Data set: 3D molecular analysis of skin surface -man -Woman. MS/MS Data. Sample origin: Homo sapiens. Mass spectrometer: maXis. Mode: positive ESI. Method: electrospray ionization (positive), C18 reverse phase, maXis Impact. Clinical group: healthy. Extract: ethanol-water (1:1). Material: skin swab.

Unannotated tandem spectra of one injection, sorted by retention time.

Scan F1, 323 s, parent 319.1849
big peaks (>40%): m/z 319.1842
mid-size peaks (10-40%): m/z 113.0597, 117.0454, 148.0749, 151.0738, 158.9585, 162.0473, 172.9603, 189.1208, 222.9586, 256.9663, 261.1726, 263.2288, 275.1704, 279.0435, 291.0528, 292.1915, 297.2553, 317.1604, 317.2008, 317.2646
small peaks (<10%): m/z 126.9022, 303.1973

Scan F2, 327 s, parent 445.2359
big peaks (>40%): m/z 445.2419
mid-size peaks (10-40%): m/z 86.9647, 97.0998, 99.0472, 107.0836, 122.1117, 149.1373, 171.1063, 173.1300, 193.0879, 207.1468, 227.1711, 247.1576, 254.1529, 257.1698, 259.1590, 295.3325, 301.1379, 302.8396, 303.2207, 305.1821, 305.2377, 308.2600, 337.2007, 340.1529, 356.8685, 379.2031, 388.2051, 390.2195, 409.3078, 417.2342, 427.2542, 439.1931, 442.2392, 442.7667, 443.3544

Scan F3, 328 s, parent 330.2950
big peaks (>40%): m/z 265.2768, 283.1710, 294.2809, 295.2929, 321.8681
mid-size peaks (10-40%): m/z 107.0796, 139.1105, 149.0669, 153.1503, 165.1324, 167.1128, 199.0914, 217.1185, 229.1375, 250.1929, 264.2755, 269.3048, 275.1831, 276.2639, 277.2108, 283.2815, 292.1365, 312.2834, 316.1837, 328.6992
small peaks (<10%): m/z 212.1150, 324.0787

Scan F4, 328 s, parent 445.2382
big peaks (>40%): m/z 103.9841, 149.0937, 150.1405, 171.1351, 191.1157, 196.1061, 207.1355, 223.0444, 227.0634, 235.1570, 274.0419, 281.2017, 289.1472, 297.1244, 299.1830, 305.2380, 312.3027, 339.2362, 339.8156, 343.1221, 343.1664, 356.1848, 365.0707, 401.3183, 405.2353, 407.2411, 408.4228, 409.2196, 412.1884, 426.2637, 427.2554, 427.2875, 427.3410, 435.8506, 443.2622
mid-size peaks (10-40%): m/z 335.0408

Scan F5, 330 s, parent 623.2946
big peaks (>40%): m/z 86.8775, 89.9673, 107.0795, 139.0751, 151.1101, 168.8875, 177.1256, 308.2040, 310.6619, 311.2234, 329.2223, 333.2032, 365.2415, 379.2108, 393.2685, 404.2869, 414.2877, 415.1592, 440.2740, 447.0909, 465.2545, 467.7263, 485.7430, 494.1709, 505.2985, 507.1659, 523.3304, 524.2324, 535.2817, 570.5132, 589.8859, 603.3669, 620.3521, 621.3427, 621.3926, 621.4363

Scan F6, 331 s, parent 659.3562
big peaks (>40%): m/z 135.0834, 215.9672, 219.1318, 227.1301, 338.1406, 385.1405, 416.2467, 420.2357, 453.2419, 465.2791, 497.2108, 601.3201, 624.3438, 657.3716
mid-size peaks (10-40%): m/z 161.0931, 177.1282, 207.1009, 209.1165, 241.1492, 269.1412, 331.3021, 335.1825, 361.2962, 369.0590, 401.2101, 415.2200, 423.2359, 431.2251, 468.2559, 469.2384, 623.3349, 638.4219, 640.7777, 644.3295, 644.4003, 645.4111

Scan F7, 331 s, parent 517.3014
big peaks (>40%): m/z 499.3077, 517.2995
mid-size peaks (10-40%): m/z 125.0544, 141.0963, 175.1497, 185.0883, 191.0632, 205.1464, 213.0056, 213.0986, 231.1360, 247.9248, 250.1422, 254.8451, 261.8606, 278.1823, 279.1425, 286.1863, 300.1715, 301.2035, 304.1572, 337.2445, 343.1585, 381.3066, 387.2527, 399.2066, 422.2987, 432.1680, 459.6560, 479.3510, 481.2528, 481.4798, 501.3343, 514.3438, 515.1216, 515.3026

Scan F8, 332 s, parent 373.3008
big peaks (>40%): m/z 254.2514, 373.3061
mid-size peaks (10-40%): m/z 89.1104, 205.1293, 220.2470, 255.2529, 283.2378, 303.0406, 311.0550, 315.6599, 327.2176, 353.2756, 355.2536
small peaks (<10%): m/z 135.1135, 146.0880, 149.0887, 155.9263, 167.8545, 193.8797, 195.1428, 215.0994, 218.0431, 237.2246, 239.2060, 254.1435, 262.2248, 269.1381, 277.1013, 279.2391, 280.1478, 317.2426, 323.1582, 353.1559, 371.1345, 371.1759, 371.2007

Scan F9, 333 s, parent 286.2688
big peaks (>40%): m/z 268.2624
mid-size peaks (10-40%): m/z 87.9791, 96.0863, 103.0725, 123.9615, 127.8384, 135.1179, 158.0682, 182.1161, 197.1885, 235.1228, 240.2718, 250.2552, 251.1408, 251.2764, 269.2670
small peaks (<10%): m/z 118.0721, 141.8750, 238.2614, 239.2610, 246.2444, 266.1776, 270.2522, 273.2148, 286.2701

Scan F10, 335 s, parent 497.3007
big peaks (>40%): m/z 147.1192, 172.7894, 183.1032, 215.0757, 226.9488, 233.0779, 261.0878, 268.1556, 269.2029, 283.1501, 284.1457, 295.1812, 309.2072, 313.1677, 365.1935, 381.1739, 399.2466, 409.2709, 416.1812, 437.2716, 443.2058, 443.2771, 467.2437, 476.6653, 477.3043, 478.1091, 479.0845, 479.1716, 486.2425, 486.7825, 494.2675, 494.3197, 494.3475, 495.1263, 495.2740, 495.3079

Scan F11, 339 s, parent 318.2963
big peaks (>40%): m/z 300.2834, 316.3203, 318.3006
mid-size peaks (10-40%): m/z 93.0687, 97.0681, 97.0858, 106.0642, 107.8840, 137.0215, 139.1194, 170.1907, 183.0330, 186.0423, 217.0767, 229.0764, 233.0792, 236.1033, 236.1797, 250.1291, 252.1730, 256.2603, 257.1533, 261.9180, 264.2751, 271.2836, 282.2029, 282.2823, 283.2853, 291.7512, 293.0343, 301.2946, 309.1090, 316.2109

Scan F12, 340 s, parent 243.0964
big peaks (>40%): m/z 243.0987
mid-size peaks (10-40%): m/z 126.0620, 139.0746, 141.0887, 149.1027, 163.1503, 165.0907, 187.9418, 197.1909, 208.8309, 214.9614, 223.1325, 224.1326, 225.1827, 227.0923, 241.0927, 241.1393
small peaks (<10%): m/z 173.9264, 186.1018
